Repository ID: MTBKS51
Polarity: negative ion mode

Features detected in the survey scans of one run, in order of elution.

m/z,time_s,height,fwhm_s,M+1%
1169.861,1050,3.9e1,3,-
1154.857,1050,3.5e1,7,-
1102.812,1050,2.4e1,4,-
859.613,1050,7.3e1,8,-
668.438,1050,5.3e1,4,-
1080.808,1050,3.8e1,3,-
961.654,1050,3.7e1,8,-
1100.815,1050,2.4e1,6,-
136.896,1051,4.4e1,23,-
1154.843,1051,3.7e1,4,-
1254.887,1051,3.3e1,6,-
735.587,1051,2.8e1,6,-
806.627,1051,6.1e1,6,-
860.631,1051,4.5e1,6,-
925.249,1051,3.3e1,3,-
681.516,1052,6.3e1,8,-
1227.889,1052,4.2e1,6,-
1140.846,1052,3.7e1,6,-
717.561,1052,2.8e1,4,-
1157.839,1052,6.4e1,3,-
1045.774,1052,5.2e1,6,-
1239.902,1052,4.7e1,7,-
714.511,1052,4.6e1,4,-
1172.824,1052,3.1e1,7,-
1062.790,1052,2.4e1,5,-
764.589,1053,5.0e1,5,-
951.764,1053,4.9e1,8,-
882.702,1053,3.2e1,7,-
745.463,1053,7.3e1,13,-
1104.824,1053,5.7e1,3,-
1072.804,1053,2.7e1,6,-
1255.873,1053,2.4e1,4,-
1151.843,1054,5.8e1,3,-
1089.820,1054,5.4e1,7,-
1164.859,1054,4.4e1,3,-
765.592,1054,4.3e1,6,-
1169.833,1054,4.2e1,5,-
643.452,1054,3.9e1,3,-
1180.870,1054,3.8e1,5,-
1111.806,1054,3.6e1,5,-
1046.776,1054,3.2e1,9,-
1058.795,1054,7.2e1,13,71
763.584,1054,6.5e1,4,-
1124.850,1054,5.1e1,7,-
1253.872,1054,3.0e1,4,-
1190.854,1054,2.7e1,3,-
978.746,1054,2.6e1,4,-
125.906,1055,7.6e1,9,-
1141.850,1055,7.1e1,8,-
1117.852,1055,7.0e1,6,-
1153.827,1055,6.8e1,9,53
945.715,1055,6.8e1,8,-
1118.840,1055,6.8e1,10,-
875.669,1055,6.6e1,16,-
920.670,1055,5.9e1,7,-
223.806,1055,4.7e1,4,-
998.793,1055,4.5e1,2,-
225.804,1055,2.8e1,6,-
1235.832,1055,1.9e1,6,-
890.691,1055,7.0e1,21,-
831.614,1055,6.3e1,7,-
1095.813,1055,5.4e1,5,-
938.698,1055,4.5e1,3,-
777.578,1055,3.8e1,6,-
1139.852,1055,3.2e1,4,-
911.705,1056,6.6e1,11,61
438.353,1056,5.5e1,8,-
1165.816,1056,5.1e1,6,-
952.773,1056,4.6e1,5,-
1154.845,1056,3.9e1,6,-
125.932,1056,3.2e1,13,-
1021.753,1056,6.8e1,14,-
1109.810,1056,4.2e1,5,-
910.719,1056,3.8e1,3,-
982.788,1056,3.6e1,4,-
625.463,1056,2.2e1,5,-
1143.829,1057,6.3e1,9,-
781.625,1057,6.2e1,3,-
1059.811,1057,6.2e1,3,-
1047.781,1057,6.1e1,12,-
1158.856,1057,5.0e1,9,-
895.709,1057,4.9e1,4,-
994.736,1057,4.8e1,6,-
1081.773,1057,3.9e1,7,-
409.282,1057,3.2e1,5,-
325.192,1057,2.8e1,4,-
1003.773,1057,1.9e1,4,-
875.679,1057,6.9e1,7,-
1009.754,1057,5.6e1,16,-
1226.904,1057,5.4e1,4,-
1020.775,1057,5.1e1,3,-
932.691,1057,5.1e1,9,-
1101.829,1057,4.3e1,4,-
1025.766,1057,4.3e1,5,-
1085.810,1057,4.1e1,6,-
705.491,1057,3.8e1,5,-
1173.849,1057,2.8e1,4,-
886.680,1058,5.4e1,3,-
1440.043,1058,4.5e1,7,-
1071.786,1058,4.1e1,5,-
